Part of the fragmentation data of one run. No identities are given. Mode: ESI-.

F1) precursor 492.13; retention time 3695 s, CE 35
407.06 = 78 | 445.37 = 221 | 446.19 = 84 | 454.21 = 477 | 455.39 = 192 | 456.32 = 1000 |
473.81 = 67

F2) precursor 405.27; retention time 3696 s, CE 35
309.03 = 34 | 341.38 = 226 | 351.17 = 26 | 359.26 = 1000 | 361.21 = 44 | 369.14 = 43 |
370.11 = 73 | 387.15 = 100

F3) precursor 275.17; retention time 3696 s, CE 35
257.16 = 1000 | 259.22 = 22

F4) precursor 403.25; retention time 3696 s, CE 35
171.00 = 151 | 187.11 = 320 | 257.25 = 143 | 261.21 = 242 | 289.47 = 95 | 303.16 = 313 |
307.03 = 153 | 313.09 = 107 | 317.53 = 239 | 339.33 = 572 | 341.07 = 155 | 353.15 = 139 |
357.22 = 1000 | 359.86 = 107 | 366.27 = 111 | 385.19 = 481 | 387.70 = 102 | 394.24 = 296

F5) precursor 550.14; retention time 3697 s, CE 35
201.92 = 133 | 219.92 = 865 | 257.74 = 40 | 313.36 = 48 | 317.14 = 29 | 454.28 = 1000 |
485.94 = 46 | 487.14 = 46 | 504.58 = 172 | 505.86 = 170 | 507.86 = 107 | 512.37 = 123 |
514.20 = 259 | 530.25 = 83 | 532.38 = 112 | 540.72 = 92 | 544.73 = 39 | 549.81 = 60

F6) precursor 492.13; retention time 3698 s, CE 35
407.20 = 28 | 445.40 = 246 | 446.31 = 72 | 454.24 = 449 | 455.27 = 156 | 456.32 = 1000 |
473.45 = 31 | 474.30 = 48

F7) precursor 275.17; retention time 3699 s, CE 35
257.17 = 1000 | 259.18 = 46

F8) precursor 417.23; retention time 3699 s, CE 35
247.33 = 124 | 257.03 = 66 | 283.01 = 71 | 327.06 = 125 | 343.04 = 86 | 345.21 = 138 |
349.17 = 61 | 353.37 = 1000 | 358.57 = 54 | 370.69 = 306 | 371.35 = 394 | 379.11 = 70 |
380.35 = 60 | 381.16 = 83 | 393.81 = 59 | 399.07 = 651 | 400.17 = 105 | 408.01 = 91

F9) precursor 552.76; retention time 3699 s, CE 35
166.83 = 144 | 168.99 = 120 | 203.97 = 367 | 221.90 = 539 | 324.09 = 117 | 456.20 = 1000 |
457.02 = 232 | 467.33 = 224 | 494.60 = 81 | 507.14 = 251 | 508.86 = 76 | 514.18 = 149 |
516.29 = 246 | 527.95 = 131 | 533.34 = 80 | 534.65 = 232 | 543.42 = 159 | 552.61 = 99

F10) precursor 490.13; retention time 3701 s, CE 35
443.30 = 24 | 444.36 = 32 | 452.24 = 21 | 453.67 = 74 | 454.33 = 1000

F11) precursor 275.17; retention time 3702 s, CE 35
257.12 = 1000 | 259.18 = 25

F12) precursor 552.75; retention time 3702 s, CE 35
204.04 = 55 | 219.84 = 126 | 221.89 = 476 | 309.44 = 56 | 317.80 = 58 | 428.02 = 97 |
454.35 = 119 | 455.40 = 138 | 456.25 = 1000 | 471.65 = 56 | 483.20 = 87 | 506.08 = 107 |
507.25 = 102 | 508.26 = 74 | 516.37 = 317 | 534.34 = 251 | 535.30 = 108 | 537.17 = 184

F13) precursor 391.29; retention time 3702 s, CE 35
142.63 = 32 | 167.27 = 38 | 199.03 = 37 | 207.07 = 29 | 234.35 = 23 | 241.47 = 47 |
300.97 = 34 | 305.10 = 40 | 313.18 = 27 | 317.01 = 30 | 327.44 = 145 | 332.77 = 21 |
345.12 = 1000 | 347.92 = 47 | 354.30 = 52 | 355.22 = 88 | 371.07 = 70 | 373.33 = 267

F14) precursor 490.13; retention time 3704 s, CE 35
443.25 = 28 | 444.18 = 31 | 454.24 = 1000 | 472.22 = 24

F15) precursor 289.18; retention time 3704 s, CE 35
245.07 = 21 | 271.25 = 1000 | 273.21 = 43

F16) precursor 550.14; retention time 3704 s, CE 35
201.87 = 269 | 217.94 = 85 | 219.85 = 527 | 282.02 = 41 | 400.69 = 40 | 414.22 = 36 |
454.33 = 1000 | 461.13 = 69 | 463.19 = 52 | 469.63 = 32 | 470.73 = 64 | 485.81 = 61 |
504.31 = 46 | 506.44 = 95 | 512.27 = 87 | 514.32 = 332 | 523.09 = 69 | 532.08 = 99

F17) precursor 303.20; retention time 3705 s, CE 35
257.18 = 21 | 285.20 = 1000 | 287.26 = 43

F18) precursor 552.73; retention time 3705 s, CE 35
203.95 = 186 | 221.94 = 871 | 313.32 = 162 | 437.58 = 120 | 454.41 = 223 | 455.50 = 404 |
456.35 = 1000 | 457.33 = 116 | 460.17 = 114 | 506.26 = 622 | 506.91 = 165 | 508.02 = 208 |
514.27 = 530 | 515.38 = 380 | 516.29 = 246 | 520.44 = 147 | 534.95 = 183 | 547.16 = 118

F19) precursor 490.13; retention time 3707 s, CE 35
393.58 = 23 | 443.31 = 46 | 444.24 = 27 | 452.57 = 24 | 453.73 = 113 | 454.36 = 1000

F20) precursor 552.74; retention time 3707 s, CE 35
203.85 = 448 | 219.71 = 73 | 220.87 = 242 | 221.87 = 671 | 411.77 = 134 | 436.23 = 74 |
454.31 = 98 | 456.16 = 1000 | 457.26 = 182 | 465.34 = 109 | 506.13 = 194 | 508.87 = 643 |
514.22 = 333 | 515.22 = 114 | 516.32 = 425 | 534.30 = 493 | 535.06 = 207 | 543.27 = 236

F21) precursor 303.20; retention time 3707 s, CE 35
285.28 = 1000 | 287.25 = 26

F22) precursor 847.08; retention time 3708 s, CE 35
751.21 = 1000 | 757.79 = 123 | 771.86 = 413 | 784.87 = 149 | 791.70 = 386 | 796.91 = 769 |
800.10 = 567 | 809.54 = 385 | 829.06 = 1000

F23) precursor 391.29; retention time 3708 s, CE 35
139.03 = 32 | 169.02 = 35 | 220.97 = 33 | 231.11 = 39 | 235.31 = 39 | 271.15 = 24 |
297.39 = 47 | 317.02 = 124 | 327.42 = 87 | 345.26 = 1000 | 347.19 = 53 | 348.97 = 64 |
353.23 = 29 | 355.19 = 119 | 356.11 = 65 | 364.90 = 22 | 373.11 = 480

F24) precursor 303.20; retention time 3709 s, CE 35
241.18 = 22 | 259.21 = 36 | 285.28 = 1000 | 287.09 = 49

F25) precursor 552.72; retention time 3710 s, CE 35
203.84 = 78 | 219.85 = 95 | 220.81 = 138 | 221.92 = 557 | 282.00 = 63 | 310.11 = 68 |
448.93 = 47 | 456.28 = 1000 | 457.12 = 125 | 458.48 = 152 | 460.29 = 53 | 484.77 = 78 |
493.29 = 63 | 506.03 = 31 | 508.46 = 102 | 514.22 = 108 | 516.07 = 383 | 535.25 = 88

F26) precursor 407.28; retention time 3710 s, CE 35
292.83 = 118 | 294.22 = 47 | 310.95 = 1000 | 311.98 = 190 | 343.29 = 208 | 345.65 = 29 |
353.57 = 28 | 361.19 = 409 | 362.97 = 27 | 363.92 = 28 | 370.28 = 44 | 371.09 = 118 |
372.12 = 94 | 389.26 = 558 | 390.18 = 34

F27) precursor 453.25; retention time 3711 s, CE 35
200.84 = 161 | 215.16 = 47 | 301.26 = 33 | 325.17 = 20 | 350.91 = 38 | 362.96 = 38 |
381.37 = 27 | 384.92 = 53 | 391.36 = 76 | 407.46 = 1000 | 409.30 = 69 | 415.13 = 86 |
420.75 = 31 | 424.28 = 40 | 434.76 = 173 | 435.88 = 143 | 439.52 = 59

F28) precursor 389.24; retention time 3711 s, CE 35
157.24 = 98 | 165.23 = 54 | 233.36 = 89 | 241.31 = 83 | 275.25 = 53 | 287.82 = 78 |
289.20 = 97 | 293.29 = 147 | 325.17 = 82 | 327.24 = 168 | 331.06 = 218 | 343.22 = 419 |
345.06 = 123 | 346.10 = 140 | 352.19 = 90 | 353.21 = 294 | 355.38 = 94 | 371.34 = 1000

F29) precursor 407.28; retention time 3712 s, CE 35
293.02 = 121 | 310.99 = 1000 | 311.97 = 81 | 338.74 = 21 | 343.35 = 203 | 361.24 = 526 |
370.38 = 41 | 371.12 = 77 | 372.20 = 33 | 389.21 = 654 | 390.24 = 46

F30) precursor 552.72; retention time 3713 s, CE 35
203.93 = 75 | 221.87 = 758 | 259.02 = 79 | 389.41 = 81 | 432.33 = 61 | 456.28 = 1000 |
457.39 = 66 | 468.56 = 77 | 473.09 = 63 | 499.84 = 49 | 506.08 = 186 | 506.99 = 49 |
514.25 = 202 | 516.14 = 254 | 529.05 = 120 | 534.41 = 95 | 535.23 = 99 | 552.98 = 72

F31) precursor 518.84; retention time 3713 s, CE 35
274.15 = 30 | 408.92 = 50 | 423.22 = 97 | 446.15 = 121 | 447.23 = 62 | 454.47 = 32 |
455.30 = 31 | 456.35 = 121 | 472.21 = 175 | 473.36 = 124 | 480.36 = 61 | 481.46 = 340 |
482.36 = 1000 | 483.36 = 184 | 484.03 = 98 | 495.40 = 140 | 500.31 = 222 | 501.18 = 382

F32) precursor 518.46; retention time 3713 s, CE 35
262.17 = 42 | 359.43 = 33 | 390.26 = 22 | 417.94 = 84 | 422.77 = 58 | 430.26 = 22 |
446.25 = 229 | 455.30 = 136 | 456.45 = 114 | 471.84 = 52 | 473.09 = 102 | 473.98 = 23 |
475.69 = 60 | 480.19 = 83 | 482.27 = 1000 | 483.06 = 81 | 500.08 = 213 | 510.03 = 36

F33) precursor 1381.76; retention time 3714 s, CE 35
659.10 = 1000

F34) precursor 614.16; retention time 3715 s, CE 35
411.45 = 108 | 427.35 = 262 | 479.53 = 181 | 522.15 = 128 | 523.66 = 223 | 544.89 = 175 |
552.99 = 133 | 561.10 = 193 | 568.06 = 831 | 569.98 = 422 | 571.99 = 248 | 578.92 = 236 |
582.20 = 433 | 591.63 = 265 | 595.58 = 502 | 596.32 = 778 | 599.20 = 171 | 605.48 = 1000

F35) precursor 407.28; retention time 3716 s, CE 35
192.08 = 20 | 292.96 = 132 | 310.92 = 1000 | 312.03 = 137 | 329.31 = 62 | 343.29 = 154 |
349.17 = 65 | 350.09 = 35 | 361.19 = 417 | 370.21 = 21 | 371.25 = 68 | 372.18 = 67 |
379.13 = 30 | 389.03 = 458 | 389.96 = 34

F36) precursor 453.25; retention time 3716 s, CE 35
200.85 = 46 | 329.21 = 45 | 345.04 = 61 | 347.66 = 39 | 357.26 = 49 | 364.00 = 71 |
385.12 = 51 | 390.39 = 61 | 407.39 = 1000 | 409.20 = 37 | 409.95 = 48 | 415.09 = 31 |
417.11 = 93 | 424.95 = 28 | 435.29 = 86 | 435.91 = 51 | 437.25 = 45 | 444.00 = 39

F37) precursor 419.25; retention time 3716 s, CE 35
245.09 = 34 | 279.11 = 36 | 317.07 = 26 | 337.45 = 34 | 339.42 = 28 | 355.29 = 557 |
373.20 = 1000 | 373.89 = 44 | 375.18 = 78 | 383.15 = 138 | 384.20 = 69 | 389.80 = 45 |
401.03 = 147 | 403.12 = 25 | 410.02 = 109

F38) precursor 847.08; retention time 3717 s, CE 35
497.42 = 305 | 755.90 = 454 | 793.37 = 141 | 811.18 = 603 | 816.60 = 1000 | 828.42 = 586

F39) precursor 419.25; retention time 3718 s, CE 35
249.04 = 29 | 291.23 = 32 | 301.15 = 37 | 331.17 = 33 | 337.43 = 55 | 346.86 = 49 |
350.94 = 40 | 355.42 = 369 | 373.22 = 1000 | 373.89 = 23 | 374.75 = 118 | 375.43 = 52 |
383.08 = 39 | 384.13 = 91 | 393.08 = 21 | 400.79 = 204 | 401.48 = 67

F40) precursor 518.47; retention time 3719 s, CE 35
373.12 = 82 | 392.20 = 68 | 428.10 = 62 | 446.29 = 270 | 450.50 = 81 | 451.16 = 82 |
455.18 = 99 | 456.04 = 224 | 471.85 = 198 | 472.59 = 553 | 473.29 = 66 | 475.13 = 101 |
480.30 = 150 | 482.14 = 1000 | 483.11 = 273 | 500.02 = 135 | 501.19 = 216 | 503.49 = 90

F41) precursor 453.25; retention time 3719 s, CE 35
200.95 = 135 | 213.44 = 24 | 305.07 = 46 | 305.97 = 25 | 317.07 = 51 | 327.46 = 32 |
352.90 = 23 | 395.01 = 20 | 407.38 = 1000 | 415.10 = 49 | 417.11 = 98 | 418.28 = 120 |
434.59 = 43 | 435.19 = 66

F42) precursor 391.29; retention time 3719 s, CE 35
199.10 = 46 | 205.15 = 29 | 253.98 = 28 | 259.51 = 117 | 289.42 = 33 | 295.21 = 32 |
301.01 = 24 | 309.35 = 33 | 319.44 = 43 | 327.41 = 111 | 331.24 = 82 | 333.42 = 53 |
337.42 = 51 | 345.26 = 1000 | 347.09 = 54 | 353.03 = 28 | 373.26 = 425 | 374.05 = 31

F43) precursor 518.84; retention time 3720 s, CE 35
293.09 = 48 | 346.24 = 32 | 424.17 = 29 | 446.35 = 134 | 447.32 = 25 | 451.49 = 61 |
454.39 = 28 | 456.29 = 367 | 461.88 = 51 | 472.22 = 83 | 473.28 = 68 | 474.99 = 56 |
480.52 = 87 | 482.12 = 1000 | 483.19 = 323 | 500.72 = 286 | 501.57 = 92 | 519.23 = 29

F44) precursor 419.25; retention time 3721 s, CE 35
233.36 = 28 | 257.25 = 30 | 326.43 = 26 | 337.25 = 64 | 351.02 = 24 | 355.34 = 272 |
372.73 = 126 | 373.35 = 1000 | 375.48 = 36 | 383.28 = 65 | 384.19 = 84 | 390.95 = 28 |
401.23 = 34 | 413.30 = 27

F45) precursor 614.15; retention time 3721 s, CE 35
473.35 = 478 | 496.99 = 207 | 539.75 = 170 | 552.46 = 344 | 553.12 = 352 | 554.16 = 231 |
564.74 = 194 | 566.41 = 169 | 568.27 = 584 | 569.47 = 323 | 595.71 = 535 | 614.07 = 1000

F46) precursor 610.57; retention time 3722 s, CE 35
240.65 = 197 | 302.17 = 60 | 354.19 = 144 | 414.78 = 111 | 487.43 = 72 | 514.38 = 57 |
544.99 = 114 | 547.66 = 74 | 552.23 = 160 | 557.53 = 227 | 564.82 = 1000 | 566.03 = 606 |
567.28 = 252 | 568.68 = 110 | 579.37 = 469 | 591.98 = 655 | 592.90 = 140 | 595.10 = 133

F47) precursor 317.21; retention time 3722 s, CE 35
221.81 = 45 | 271.08 = 33 | 281.21 = 57 | 299.29 = 1000 | 301.25 = 29

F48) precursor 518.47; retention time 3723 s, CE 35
286.21 = 77 | 411.13 = 70 | 418.81 = 98 | 421.90 = 69 | 428.30 = 102 | 430.51 = 159 |
441.13 = 85 | 446.30 = 405 | 447.08 = 121 | 450.14 = 110 | 455.29 = 214 | 472.68 = 587 |
474.99 = 218 | 480.74 = 182 | 482.07 = 1000 | 483.15 = 870 | 500.00 = 474 | 501.04 = 478

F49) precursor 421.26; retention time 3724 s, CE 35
172.70 = 42 | 263.50 = 34 | 285.21 = 46 | 293.21 = 68 | 321.51 = 46 | 325.45 = 215 |
326.74 = 38 | 334.12 = 74 | 339.39 = 295 | 343.31 = 112 | 357.27 = 634 | 364.93 = 53 |
375.27 = 1000 | 377.20 = 475 | 385.36 = 246 | 386.30 = 71 | 386.97 = 43 | 403.38 = 308

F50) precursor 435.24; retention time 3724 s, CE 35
261.20 = 114 | 285.72 = 122 | 288.94 = 88 | 321.00 = 222 | 335.50 = 164 | 339.10 = 147 |
343.15 = 90 | 353.69 = 332 | 371.23 = 156 | 375.08 = 141 | 376.90 = 102 | 389.08 = 1000 |
391.09 = 606 | 391.89 = 104 | 399.59 = 428 | 400.24 = 282 | 401.49 = 102 | 416.97 = 284

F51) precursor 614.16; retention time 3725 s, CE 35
250.85 = 285 | 283.05 = 166 | 323.28 = 157 | 331.28 = 260 | 358.09 = 417 | 439.07 = 371 |
446.56 = 510 | 488.15 = 602 | 509.44 = 124 | 517.28 = 772 | 539.43 = 620 | 542.85 = 312 |
565.38 = 337 | 567.65 = 1000 | 568.40 = 152 | 577.72 = 174 | 594.04 = 232 | 595.60 = 535

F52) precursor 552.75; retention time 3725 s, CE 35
203.98 = 232 | 219.83 = 56 | 220.83 = 43 | 221.91 = 399 | 223.02 = 62 | 309.11 = 58 |
403.72 = 80 | 435.36 = 183 | 456.25 = 1000 | 484.44 = 80 | 490.27 = 94 | 506.28 = 156 |
507.33 = 131 | 514.65 = 131 | 529.56 = 86 | 534.17 = 78 | 535.25 = 137 | 543.54 = 269

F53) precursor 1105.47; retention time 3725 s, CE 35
827.27 = 67 | 893.89 = 652 | 925.93 = 1000 | 996.06 = 421 | 1037.55 = 675 | 1059.90 = 432 |
1061.17 = 264 | 1086.20 = 435 | 1087.84 = 126

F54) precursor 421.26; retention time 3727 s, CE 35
171.07 = 29 | 237.16 = 37 | 278.32 = 30 | 283.31 = 100 | 293.60 = 32 | 308.93 = 42 |
319.35 = 58 | 325.17 = 511 | 334.77 = 29 | 339.28 = 118 | 347.20 = 40 | 357.43 = 1000 |
375.11 = 884 | 377.03 = 98 | 383.37 = 58 | 385.21 = 100 | 386.25 = 155 | 403.20 = 469

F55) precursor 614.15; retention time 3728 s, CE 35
350.23 = 179 | 426.03 = 167 | 470.43 = 136 | 506.28 = 312 | 517.53 = 674 | 525.09 = 166 |
525.99 = 135 | 551.67 = 710 | 567.31 = 201 | 568.07 = 193 | 578.74 = 413 | 586.55 = 645 |
593.47 = 440 | 596.13 = 1000 | 597.19 = 400 | 599.57 = 229 | 600.85 = 394 | 604.61 = 216

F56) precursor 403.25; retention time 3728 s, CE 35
285.30 = 100 | 288.96 = 74 | 307.21 = 54 | 311.08 = 44 | 335.40 = 50 | 339.33 = 415 |
347.05 = 80 | 357.21 = 1000 | 359.59 = 174 | 365.33 = 145 | 367.17 = 335 | 368.16 = 59 |
375.00 = 84 | 380.07 = 77 | 385.43 = 383 | 387.24 = 42 | 394.34 = 125 | 403.13 = 51

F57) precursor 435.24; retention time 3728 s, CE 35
248.17 = 311 | 293.04 = 191 | 335.35 = 175 | 348.51 = 118 | 362.35 = 187 | 363.14 = 213 |
367.00 = 150 | 371.20 = 152 | 373.32 = 158 | 389.27 = 617 | 390.89 = 283 | 391.56 = 385 |
398.26 = 302 | 399.15 = 137 | 400.17 = 249 | 414.76 = 140 | 417.21 = 1000 | 421.14 = 326

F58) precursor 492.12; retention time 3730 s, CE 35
407.00 = 67 | 445.44 = 340 | 446.45 = 70 | 454.24 = 518 | 455.26 = 248 | 456.32 = 1000 |
474.30 = 64

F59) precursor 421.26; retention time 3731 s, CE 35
277.21 = 85 | 321.47 = 312 | 325.40 = 271 | 332.12 = 114 | 339.14 = 123 | 341.20 = 94 |
343.38 = 210 | 353.16 = 112 | 357.16 = 1000 | 358.04 = 153 | 375.13 = 833 | 375.95 = 120 |
377.05 = 141 | 384.88 = 271 | 386.08 = 595 | 393.37 = 101 | 402.71 = 221 | 403.37 = 109

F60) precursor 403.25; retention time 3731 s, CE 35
233.25 = 91 | 247.34 = 83 | 273.34 = 163 | 275.23 = 72 | 289.07 = 94 | 305.13 = 62 |
307.08 = 237 | 311.08 = 289 | 315.39 = 102 | 317.15 = 128 | 339.35 = 782 | 355.26 = 67 |
356.93 = 996 | 357.56 = 475 | 360.19 = 75 | 367.18 = 1000 | 385.15 = 889 | 385.96 = 87

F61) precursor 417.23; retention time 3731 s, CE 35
229.23 = 64 | 317.01 = 77 | 321.47 = 53 | 327.11 = 68 | 332.35 = 52 | 335.22 = 206 |
353.29 = 1000 | 359.12 = 46 | 370.16 = 93 | 371.16 = 726 | 373.28 = 80 | 374.11 = 58 |
379.17 = 55 | 380.23 = 55 | 397.00 = 45 | 398.26 = 161 | 399.35 = 115 | 411.56 = 52

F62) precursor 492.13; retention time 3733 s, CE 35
406.94 = 42 | 445.52 = 216 | 446.38 = 59 | 454.21 = 540 | 455.47 = 383 | 456.34 = 1000 |
474.03 = 57

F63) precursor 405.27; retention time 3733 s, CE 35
309.00 = 23 | 337.11 = 24 | 341.40 = 196 | 351.62 = 30 | 359.21 = 1000 | 367.14 = 174 |
369.20 = 156 | 370.07 = 60 | 381.95 = 45 | 387.15 = 114 | 389.45 = 20

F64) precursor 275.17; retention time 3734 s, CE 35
257.23 = 1000 | 259.23 = 50

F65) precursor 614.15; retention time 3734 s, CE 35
281.93 = 69 | 317.11 = 102 | 410.79 = 160 | 432.44 = 161 | 480.16 = 87 | 482.94 = 81 |
499.77 = 122 | 517.33 = 98 | 518.21 = 100 | 567.70 = 97 | 576.20 = 81 | 578.08 = 87 |
586.54 = 248 | 592.05 = 113 | 594.53 = 116 | 595.68 = 1000 | 597.28 = 180 | 604.82 = 161

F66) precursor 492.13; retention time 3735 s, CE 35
428.23 = 22 | 445.35 = 197 | 446.37 = 58 | 447.69 = 43 | 454.30 = 508 | 455.37 = 382 |
456.33 = 1000 | 473.73 = 31

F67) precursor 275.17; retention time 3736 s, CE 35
257.16 = 1000 | 259.15 = 27

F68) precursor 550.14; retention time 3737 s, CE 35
166.79 = 42 | 201.81 = 101 | 219.93 = 543 | 316.51 = 93 | 374.24 = 49 | 433.94 = 66 |
449.94 = 41 | 454.19 = 1000 | 458.29 = 45 | 492.41 = 47 | 504.02 = 170 | 513.14 = 52 |
514.22 = 426 | 528.09 = 181 | 531.48 = 90 | 532.35 = 42 | 533.27 = 157 | 534.38 = 148

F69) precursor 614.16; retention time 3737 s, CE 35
473.22 = 91 | 477.84 = 317 | 488.08 = 290 | 500.30 = 192 | 524.87 = 402 | 528.94 = 107 |
534.51 = 152 | 541.71 = 156 | 562.09 = 257 | 567.99 = 755 | 569.31 = 113 | 570.44 = 252 |
578.06 = 124 | 593.47 = 468 | 594.66 = 152 | 596.01 = 1000 | 596.85 = 382 | 604.38 = 241

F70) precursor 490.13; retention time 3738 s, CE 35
443.34 = 21 | 444.14 = 22 | 454.22 = 1000 | 472.21 = 42

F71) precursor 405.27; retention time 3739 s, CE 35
341.27 = 155 | 359.21 = 1000 | 367.26 = 32 | 369.17 = 187 | 370.15 = 68 | 371.36 = 27 |
387.11 = 76

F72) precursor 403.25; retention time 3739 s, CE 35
198.80 = 91 | 219.28 = 38 | 261.30 = 39 | 275.22 = 47 | 289.15 = 99 | 297.42 = 36 |
307.11 = 105 | 309.52 = 103 | 311.17 = 80 | 313.33 = 47 | 339.29 = 549 | 357.21 = 799 |
359.95 = 80 | 365.17 = 118 | 367.19 = 1000 | 385.00 = 402 | 385.73 = 79 | 397.48 = 44

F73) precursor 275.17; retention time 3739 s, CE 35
257.21 = 1000

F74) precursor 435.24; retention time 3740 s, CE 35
179.13 = 156 | 183.12 = 167 | 255.27 = 175 | 264.38 = 164 | 304.97 = 178 | 319.39 = 132 |
348.11 = 167 | 355.58 = 355 | 367.05 = 167 | 370.19 = 145 | 371.41 = 474 | 389.26 = 815 |
390.08 = 142 | 391.46 = 262 | 398.34 = 176 | 400.19 = 609 | 416.93 = 1000 | 434.87 = 172

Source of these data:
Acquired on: LTQ-FT (Thermo Fisher Scientific)
Sample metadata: a blank or control run
Dataset: LC-MS analysis of parsley
